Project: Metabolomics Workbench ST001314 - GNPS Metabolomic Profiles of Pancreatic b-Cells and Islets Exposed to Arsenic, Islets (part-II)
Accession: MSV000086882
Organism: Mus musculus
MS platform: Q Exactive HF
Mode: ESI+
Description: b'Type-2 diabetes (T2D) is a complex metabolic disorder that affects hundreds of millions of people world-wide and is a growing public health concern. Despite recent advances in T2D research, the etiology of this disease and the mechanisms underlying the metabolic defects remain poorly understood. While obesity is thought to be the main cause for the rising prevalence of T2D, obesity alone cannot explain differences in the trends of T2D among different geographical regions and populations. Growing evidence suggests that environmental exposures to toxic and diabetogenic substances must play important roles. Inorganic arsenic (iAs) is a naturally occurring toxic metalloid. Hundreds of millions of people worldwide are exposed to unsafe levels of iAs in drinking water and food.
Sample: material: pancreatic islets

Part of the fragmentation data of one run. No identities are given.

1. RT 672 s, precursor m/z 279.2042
56.9653 (1), 60.0810 (1), 72.9367 (1), 80.9481 (5), 84.9597 (22), 131.0472 (1), 143.8819 (2), 149.0233 (13), 158.9276 (25), 171.0044 (2), 176.9381 (12), 179.9049 (1), 186.9228 (16), 194.9461 (3), 204.9328 (15), 205.0763 (6), 214.9173 (18), 221.1156 (2), 222.9421 (5), 223.0800 (3), 232.9276 (100), 232.9813 (3), 233.0728 (3), 233.9305 (4), 234.0585 (1), 235.0129 (1), 246.9444 (10), 247.1337 (3), 248.0692 (1), 248.1613 (16), 250.9382 (48), 251.9433 (2), 253.8975 (2), 264.9560 (6)

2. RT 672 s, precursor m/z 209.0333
84.9596 (100), 98.9863 (5), 100.9581 (3), 101.9860 (1), 102.9702 (14), 116.9842 (2), 116.9975 (2), 120.9803 (3), 134.9972 (1), 135.0794 (1), 144.9481 (1), 144.9894 (8), 149.0110 (2), 153.0916 (2), 162.9588 (2), 162.9958 (25), 177.0064 (5), 181.0052 (3)

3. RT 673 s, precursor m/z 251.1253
84.9592 (2), 98.9845 (10), 118.0862 (1), 124.9199 (1), 141.0008 (1), 163.0316 (2), 174.9543 (2), 188.9688 (10), 191.0595 (1), 192.9642 (4), 202.9846 (1), 204.9678 (2), 205.0102 (8), 205.0761 (1), 206.9800 (25), 207.9798 (3), 218.9820 (9), 219.0574 (5), 220.9933 (2), 222.9736 (3), 223.0868 (2), 233.1131 (1), 236.9910 (20), 237.9903 (1), 251.1236 (100)

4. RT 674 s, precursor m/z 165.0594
70.9802 (2), 84.9597 (100), 87.9935 (1), 88.9906 (1), 90.9478 (1), 91.9388 (2), 92.9480 (1), 102.0093 (1), 102.9702 (16), 104.9482 (10), 104.9636 (3), 105.9647 (3), 106.0040 (2), 106.9637 (10), 111.0232 (1), 116.9858 (7), 119.0187 (2), 120.0200 (12), 120.9807 (6), 121.0163 (6), 122.9585 (2), 123.9755 (1), 125.0389 (2), 134.0356 (1), 134.9965 (8), 138.0306 (3), 138.9538 (1), 139.0256 (1), 151.9711 (1), 152.9693 (2)

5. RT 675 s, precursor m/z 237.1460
84.9592 (10), 90.9767 (7), 109.1017 (2), 163.0031 (4), 172.9865 (3), 174.9561 (6), 177.0912 (2), 178.9498 (3), 179.1062 (4), 190.9522 (7), 190.9975 (13), 192.9637 (20), 204.9659 (10), 205.0135 (12), 205.0829 (3), 206.9802 (5), 208.9597 (13), 218.9820 (3), 222.9744 (32), 223.0210 (3), 223.9772 (3), 237.1484 (100)

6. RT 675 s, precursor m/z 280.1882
56.9647 (2), 84.9596 (9), 90.9766 (4), 104.8884 (2), 115.0546 (2), 117.0692 (11), 163.0342 (5), 163.9074 (3), 164.0414 (6), 165.0494 (8), 174.9002 (4), 192.9128 (5), 202.8974 (5), 220.9057 (10), 229.8923 (2), 232.9265 (3), 233.9306 (5), 234.9217 (5), 238.9556 (3), 248.1619 (100), 248.9041 (4), 248.9693 (7), 249.1621 (8), 251.9416 (4), 252.8817 (3), 252.9368 (3), 253.9071 (3), 265.9440 (2), 266.9047 (4), 280.1904 (79)

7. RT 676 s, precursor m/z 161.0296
83.9296 (2), 86.0600 (2), 86.9932 (2), 88.0216 (3), 95.0084 (2), 96.9376 (18), 97.0038 (4), 101.0081 (2), 102.9476 (3), 103.9395 (2), 105.0031 (2), 113.0189 (14), 114.9486 (12), 115.0145 (100), 116.0525 (2), 116.9656 (3), 118.9421 (2), 119.0166 (7), 119.0856 (2), 119.9507 (3), 121.9495 (2), 127.0346 (44), 128.9636 (3), 129.0302 (98), 130.9426 (3), 130.9808 (2), 131.9510 (2), 132.9581 (17), 133.0247 (19), 133.0645 (3), 137.0268 (3), 146.9713 (15), 146.9931 (3), 147.0158 (9), 147.0406 (13), 159.0126 (10)

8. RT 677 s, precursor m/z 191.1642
51.9401 (5), 57.0699 (4), 59.0494 (16), 67.9347 (12), 83.9299 (18), 84.9376 (3), 84.9599 (7), 96.9379 (3), 96.9623 (3), 99.9351 (6), 101.9398 (4), 102.9479 (7), 114.9482 (6), 115.9661 (12), 115.9798 (6), 117.9465 (9), 119.0011 (4), 119.0484 (3), 119.9506 (11), 126.9478 (4), 127.9561 (18), 131.9604 (7), 132.9576 (9), 135.9553 (4), 144.9363 (4), 144.9585 (10), 145.9666 (85), 159.9823 (9), 163.0279 (12), 163.9770 (100), 173.0964 (4), 173.1320 (4), 177.9572 (12), 177.9915 (11), 181.0374 (4), 181.9871 (21)

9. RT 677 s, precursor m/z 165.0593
56.9649 (1), 69.9831 (1), 70.9802 (2), 84.9596 (100), 87.9935 (1), 88.9903 (1), 90.9479 (1), 91.9389 (2), 92.9481 (1), 102.0093 (2), 102.9701 (15), 103.0042 (1), 104.9480 (10), 104.9634 (3), 105.9648 (3), 106.0041 (2), 106.9637 (10), 107.0003 (1), 116.9857 (7), 119.0187 (2), 120.0199 (12), 120.9436 (1), 120.9808 (5), 121.0163 (6), 122.9583 (2), 123.9752 (1), 125.0389 (2), 134.0355 (1), 134.9963 (7), 138.0304 (3), 138.9533 (1), 139.0276 (1), 151.9706 (1), 152.9692 (3)

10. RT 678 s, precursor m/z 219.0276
53.0383 (3), 84.9600 (7), 90.9747 (2), 140.9999 (6), 156.9914 (5), 159.1170 (1), 172.9531 (2), 172.9868 (5), 175.0013 (14), 176.9805 (2), 186.9999 (16), 187.0303 (2), 189.0175 (3), 190.9941 (17), 191.0571 (2), 200.9237 (3), 203.1429 (6), 204.9448 (2), 204.9662 (2), 205.0114 (100), 205.0553 (4), 206.0104 (2), 219.0311 (15)

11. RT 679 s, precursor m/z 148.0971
65.0387 (1), 84.9597 (100), 88.0756 (4), 102.9702 (16), 111.0231 (1), 116.9857 (3), 120.9812 (4), 121.0276 (9), 134.9966 (2), 148.0944 (1)

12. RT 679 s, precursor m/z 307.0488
56.9648 (5), 84.9596 (51), 84.9955 (5), 90.9761 (6), 102.9702 (5), 103.0061 (13), 158.9274 (5), 164.0403 (5), 165.0474 (32), 186.9216 (3), 197.0111 (6), 204.9338 (5), 207.0249 (35), 214.9167 (7), 225.0434 (100), 226.0492 (5), 232.9296 (28), 243.0541 (21), 250.9362 (12), 251.0241 (54), 265.0352 (5), 269.0328 (82), 278.9081 (5), 283.0494 (8), 289.1386 (7), 292.9296 (6), 307.0479 (92)

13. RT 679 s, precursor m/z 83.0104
55.0545 (100)

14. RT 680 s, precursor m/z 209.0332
84.9597 (100), 98.9867 (4), 100.9579 (2), 101.9863 (2), 102.9702 (15), 116.9836 (1), 116.9976 (2), 120.9810 (4), 134.9976 (1), 144.9895 (7), 145.9660 (1), 149.0242 (3), 162.9595 (2), 162.9970 (26), 163.0390 (5), 163.9780 (1), 177.0108 (5), 181.0031 (3)

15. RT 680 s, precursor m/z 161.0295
68.9823 (2), 83.9299 (2), 86.9932 (2), 88.0214 (3), 96.9376 (19), 97.0041 (4), 102.9484 (2), 103.9393 (3), 105.0034 (3), 113.0188 (16), 114.9482 (12), 115.0145 (100), 116.0529 (2), 116.9654 (3), 118.9566 (2), 119.0163 (7), 119.0858 (2), 119.9505 (3), 121.9502 (2), 127.0345 (45), 128.9639 (3), 129.0302 (99), 130.9434 (3), 130.9805 (2), 131.9515 (2), 132.9586 (19), 133.0249 (21), 133.0622 (3), 133.1021 (2), 133.9618 (2), 137.0314 (3), 146.9714 (16), 146.9934 (4), 147.0161 (9), 147.0412 (14), 159.0129 (11)

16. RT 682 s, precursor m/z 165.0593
56.9649 (1), 69.9829 (1), 70.9801 (2), 84.9596 (100), 87.9936 (1), 88.9904 (1), 90.9477 (1), 91.9392 (2), 92.9480 (1), 102.0092 (2), 102.9702 (15), 103.0042 (1), 104.9479 (10), 104.9633 (3), 105.9646 (3), 106.0042 (2), 106.9637 (10), 111.0231 (1), 116.9857 (7), 119.0187 (2), 120.0199 (12), 120.9432 (1), 120.9807 (5), 121.0164 (6), 122.9581 (2), 123.9756 (1), 125.0389 (2), 134.0357 (2), 134.9963 (7), 138.0305 (3), 138.9534 (1), 139.0254 (1), 151.9709 (2), 152.9695 (2)

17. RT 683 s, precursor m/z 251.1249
84.9596 (11), 98.9842 (35), 118.0861 (3), 141.0033 (3), 149.0599 (21), 174.9546 (8), 174.9942 (5), 176.9351 (4), 188.9695 (35), 192.9654 (15), 204.9295 (6), 204.9686 (7), 205.0125 (30), 205.1208 (17), 206.9792 (100), 207.9839 (6), 218.9806 (34), 219.0540 (20), 219.9791 (4), 220.9946 (11), 222.9394 (7), 222.9804 (5), 233.1156 (18), 236.9910 (64), 237.9923 (7), 251.1243 (56)

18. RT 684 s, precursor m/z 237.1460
84.9591 (7), 90.9766 (7), 107.0849 (2), 125.0968 (2), 137.0983 (1), 144.9926 (2), 159.1173 (1), 163.0023 (3), 168.0604 (1), 172.9836 (2), 174.9543 (5), 177.0073 (2), 179.1072 (4), 188.9687 (2), 190.9530 (5), 190.9972 (12), 192.9654 (11), 204.9662 (7), 205.0125 (8), 205.1215 (2), 206.9814 (5), 208.9605 (11), 218.9816 (2), 222.9743 (21), 223.9770 (3), 237.1480 (100)

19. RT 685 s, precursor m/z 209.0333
84.9597 (100), 98.9868 (4), 100.9582 (3), 101.9862 (1), 102.9702 (16), 116.9858 (3), 116.9992 (2), 120.9809 (4), 134.9970 (2), 144.9480 (1), 144.9895 (8), 149.0120 (3), 162.9594 (2), 162.9974 (27), 177.0079 (5), 181.0048 (4)

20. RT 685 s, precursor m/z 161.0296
86.0602 (2), 86.9933 (2), 88.0215 (2), 95.0092 (2), 96.9376 (17), 97.0036 (4), 102.9481 (2), 103.9392 (3), 105.0035 (2), 113.0187 (15), 114.9481 (12), 115.0144 (100), 116.0530 (2), 116.9657 (2), 119.0160 (7), 119.0854 (2), 119.9509 (3), 121.9499 (2), 127.0344 (45), 128.9635 (2), 129.0301 (94), 130.9433 (2), 130.9817 (2), 131.9508 (2), 132.9586 (18), 133.0249 (19), 133.0618 (3), 133.1008 (2), 137.0273 (4), 144.9972 (2), 146.9716 (15), 146.9933 (3), 147.0162 (9), 147.0407 (12), 159.0128 (10), 161.0309 (2)

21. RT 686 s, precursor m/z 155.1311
60.0810 (10), 80.9928 (4), 90.9033 (3), 95.0084 (5), 95.0859 (1), 97.0079 (1), 99.0033 (10), 106.9436 (12), 108.9590 (12), 108.9900 (2), 111.0233 (2), 113.0189 (100), 120.9594 (1), 122.9293 (2), 122.9744 (3), 123.0033 (9), 124.9536 (2), 127.0001 (1), 127.0347 (11), 136.9538 (2), 140.9417 (2), 141.0136 (55)

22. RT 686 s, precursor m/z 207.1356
56.9652 (6), 84.9485 (6), 84.9596 (47), 98.9596 (69), 100.9912 (8), 102.9698 (6), 105.0702 (6), 128.9572 (7), 133.1020 (6), 142.9502 (43), 145.9636 (6), 146.9674 (19), 146.9948 (10), 147.0840 (7), 149.0576 (6), 160.9602 (76), 161.0117 (6), 161.0954 (6), 161.1318 (5), 161.9637 (7), 162.0074 (7), 164.9780 (28), 165.0080 (19), 165.9785 (6), 174.9765 (6), 175.0278 (10), 177.9564 (7), 178.9572 (51), 179.9560 (9), 183.0182 (6), 189.0904 (6), 190.0329 (7), 192.9690 (44), 193.9729 (10), 207.1367 (100)

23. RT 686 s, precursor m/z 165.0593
56.9648 (1), 69.9829 (1), 70.9802 (2), 84.9595 (100), 87.9933 (1), 88.9902 (1), 90.9474 (1), 91.9388 (3), 92.9478 (1), 102.0093 (2), 102.9701 (15), 103.0044 (1), 104.9480 (10), 104.9634 (3), 105.9648 (3), 106.0037 (1), 106.9636 (11), 107.0002 (1), 116.9856 (7), 119.0186 (2), 120.0198 (12), 120.9431 (1), 120.9807 (5), 121.0163 (6), 122.9584 (2), 123.9752 (1), 125.0385 (2), 134.0357 (1), 134.9963 (7), 138.0302 (3), 138.9536 (2), 139.0254 (1), 151.9710 (1), 152.9692 (2)

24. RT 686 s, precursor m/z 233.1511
60.0192 (1), 60.0810 (4), 80.9479 (1), 84.9601 (4), 133.0657 (2), 151.0323 (2), 154.9388 (1), 156.9912 (3), 171.0077 (3), 172.9498 (3), 173.0124 (1), 175.0014 (6), 186.9648 (2), 187.0020 (4), 187.0336 (2), 187.1503 (1), 189.0162 (14), 190.9603 (1), 200.9840 (1), 201.0176 (8), 201.0743 (3), 204.9648 (3), 205.0099 (18), 206.0090 (2), 214.9379 (1), 219.0274 (43), 233.1519 (100)

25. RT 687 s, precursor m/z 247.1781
84.9596 (10), 86.0963 (1), 102.9700 (1), 113.0712 (2), 114.9116 (1), 158.9276 (11), 168.9231 (1), 171.0067 (2), 176.9384 (6), 182.9023 (7), 182.9377 (2), 183.9126 (3), 184.9117 (4), 185.9112 (2), 186.9257 (3), 189.0177 (5), 200.9449 (5), 201.0148 (2), 201.9249 (1), 202.9219 (2), 203.0323 (3), 204.9330 (7), 214.9183 (3), 214.9604 (2), 217.9567 (2), 218.9532 (3), 219.0255 (8), 219.0909 (3), 220.9301 (1), 222.9440 (2), 232.9273 (20), 232.9738 (2), 233.0416 (6), 247.1783 (100)

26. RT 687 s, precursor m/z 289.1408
72.9100 (2), 84.9598 (14), 90.9767 (66), 200.9169 (5), 214.9319 (4), 216.9154 (4), 217.8926 (4), 220.9342 (30), 224.9191 (9), 229.0734 (3), 242.9292 (51), 243.0858 (5), 243.9270 (4), 256.9463 (6), 257.1141 (100), 258.1140 (5), 260.9378 (16), 261.1028 (4), 274.9534 (3), 275.1160 (7), 289.1374 (71)

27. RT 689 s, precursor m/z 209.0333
84.9596 (100), 98.9866 (5), 100.9583 (3), 101.9860 (2), 102.9702 (14), 116.9845 (1), 116.9978 (2), 120.9805 (3), 131.0014 (1), 134.9975 (2), 144.9470 (1), 144.9898 (9), 145.9660 (1), 149.0116 (2), 162.9591 (2), 162.9965 (24), 177.0085 (5), 181.0059 (3)

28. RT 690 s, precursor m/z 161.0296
80.9452 (2), 83.9297 (2), 86.0600 (2), 86.9923 (2), 88.0218 (3), 96.9375 (15), 97.0041 (3), 101.0077 (1), 102.9479 (2), 103.9395 (2), 105.0028 (2), 113.0189 (15), 114.9482 (13), 115.0145 (100), 116.0521 (2), 116.9660 (3), 118.9408 (2), 119.0159 (7), 119.0855 (2), 119.9505 (3), 121.9497 (2), 127.0123 (2), 127.0345 (42), 128.9637 (3), 129.0302 (94), 130.9430 (2), 130.9820 (2), 131.9507 (2), 132.9587 (17), 133.0249 (20), 133.0614 (3), 137.0267 (2), 146.9721 (17), 147.0156 (10), 147.0407 (14), 159.0136 (8)

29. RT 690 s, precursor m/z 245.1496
55.9345 (2), 69.0449 (1), 84.9598 (4), 90.9766 (1), 135.1162 (1), 157.0970 (10), 167.9172 (1), 168.9256 (2), 168.9765 (1), 181.9333 (1), 183.9119 (32), 183.9490 (2), 185.9277 (3), 186.9376 (3), 187.0201 (1), 198.9849 (6), 199.0237 (1), 199.9433 (10), 201.0345 (1), 201.9227 (17), 203.9386 (7), 212.9465 (1), 212.9995 (2), 213.0407 (2), 213.9586 (10), 213.9982 (1), 216.9852 (1), 217.0329 (3), 217.9543 (21), 218.0037 (1), 219.9326 (5), 227.9757 (1), 230.9568 (2), 231.0505 (5), 231.9691 (10), 245.1499 (100)

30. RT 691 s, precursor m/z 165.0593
56.9650 (1), 69.9830 (1), 70.9803 (2), 84.9597 (100), 87.9934 (2), 88.9904 (1), 90.9478 (1), 91.9390 (3), 92.9478 (1), 102.0095 (2), 102.9702 (15), 104.9483 (12), 104.9636 (3), 105.9647 (3), 106.0043 (2), 106.9638 (12), 107.0000 (1), 111.0228 (1), 116.9859 (7), 119.0191 (2), 120.0201 (12), 120.9435 (1), 120.9808 (5), 121.0164 (6), 122.9587 (2), 123.9752 (1), 125.0389 (2), 134.0359 (1), 134.9964 (7), 138.0305 (3), 138.9536 (2), 139.0279 (1), 151.9709 (1), 152.9695 (3)

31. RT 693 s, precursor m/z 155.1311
60.0810 (11), 80.9927 (3), 90.9031 (3), 95.0083 (6), 95.0855 (1), 97.0080 (1), 99.0032 (10), 106.9435 (13), 108.9589 (12), 108.9901 (2), 111.0232 (3), 113.0188 (100), 120.9592 (2), 122.9293 (2), 122.9744 (3), 123.0032 (9), 124.9543 (2), 126.9997 (1), 127.0344 (10), 136.9535 (1), 140.9412 (2), 141.0134 (53)

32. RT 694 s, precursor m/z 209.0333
84.9596 (100), 98.9865 (5), 100.9581 (3), 101.9862 (2), 102.9702 (16), 116.9834 (1), 116.9976 (2), 120.9806 (4), 134.9968 (2), 144.9481 (1), 144.9896 (8), 149.0116 (2), 162.9590 (2), 162.9968 (24), 177.0077 (5), 181.0028 (3)

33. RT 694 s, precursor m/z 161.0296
86.0597 (2), 86.9928 (2), 88.0216 (2), 95.0082 (2), 96.9375 (17), 97.0037 (4), 101.0081 (2), 101.9399 (1), 102.9479 (2), 103.9393 (2), 105.0033 (2), 113.0187 (15), 114.9482 (11), 115.0144 (100), 116.0522 (2), 116.9656 (3), 118.9420 (2), 119.0164 (6), 119.0858 (2), 119.9506 (3), 121.9499 (2), 127.0344 (45), 128.9642 (2), 129.0301 (97), 130.9432 (2), 130.9815 (2), 131.9523 (1), 132.9585 (18), 133.0246 (20), 133.0646 (3), 137.0306 (2), 146.9715 (15), 146.9932 (3), 147.0159 (10), 147.0409 (12), 159.0124 (9)

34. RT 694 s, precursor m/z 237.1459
84.9596 (38), 90.9767 (29), 93.8593 (9), 107.0855 (7), 123.0409 (11), 144.9941 (7), 163.0016 (12), 163.0343 (7), 172.9853 (9), 174.9532 (18), 177.0085 (8), 178.9476 (8), 179.1066 (14), 188.9714 (8), 190.9517 (28), 190.9966 (59), 192.9641 (59), 204.9639 (35), 205.0119 (40), 206.9803 (17), 208.9609 (50), 219.0787 (12), 222.9740 (100), 223.0196 (11), 223.9763 (13)

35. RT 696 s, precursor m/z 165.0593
56.9649 (1), 58.9428 (1), 69.9830 (1), 70.9801 (2), 84.9596 (100), 87.9936 (1), 88.9902 (2), 90.9476 (1), 91.9390 (3), 92.9479 (2), 102.0092 (2), 102.9701 (14), 103.0047 (1), 104.9482 (13), 104.9635 (3), 105.9650 (3), 106.0042 (2), 106.9636 (13), 106.9999 (1), 111.0228 (1), 116.9857 (7), 119.0189 (2), 120.0200 (12), 120.9433 (1), 120.9807 (5), 121.0164 (6), 122.9587 (2), 123.9754 (1), 125.0386 (2), 134.0351 (1), 134.9963 (8), 138.0305 (3), 138.9533 (2), 139.0263 (1), 151.9707 (1), 152.9690 (3)

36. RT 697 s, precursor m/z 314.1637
256.1574 (2), 264.1269 (2), 282.1372 (39), 283.1410 (2), 300.1479 (100), 300.2076 (2), 301.1508 (5), 314.1632 (11)

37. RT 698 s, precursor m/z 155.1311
60.0809 (6), 80.9926 (3), 90.9032 (2), 95.0081 (5), 95.0856 (1), 97.0080 (1), 99.0033 (12), 106.9435 (11), 108.9588 (13), 109.1010 (1), 111.0229 (2), 113.0188 (100), 120.9592 (2), 122.9296 (1), 122.9744 (3), 123.0031 (9), 124.9547 (2), 127.0006 (1), 127.0345 (13), 136.9536 (2), 140.9402 (2), 141.0135 (57)

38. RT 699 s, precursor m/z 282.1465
62.9865 (11), 84.9595 (21), 109.9553 (10), 203.8262 (10), 222.1841 (12), 235.9092 (15), 236.9213 (25), 250.1785 (100), 256.1559 (19), 264.1268 (16), 274.1687 (12)

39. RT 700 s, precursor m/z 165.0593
56.9649 (1), 69.9829 (1), 70.9801 (2), 74.9376 (1), 84.9595 (100), 87.9935 (2), 88.9907 (2), 90.9478 (1), 91.9388 (3), 92.9478 (2), 102.0092 (2), 102.9701 (16), 103.0041 (1), 104.9481 (12), 104.9635 (3), 105.9648 (3), 106.0039 (2), 106.9636 (12), 106.9999 (1), 116.9857 (7), 119.0188 (2), 120.0198 (14), 120.9436 (1), 120.9806 (5), 121.0163 (7), 122.9570 (2), 123.9751 (1), 125.0389 (2), 134.0355 (2), 134.9963 (7), 138.0304 (3), 138.9534 (2), 139.0273 (2), 151.9706 (2), 152.9697 (3), 153.0351 (1)

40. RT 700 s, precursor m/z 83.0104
55.0545 (100)
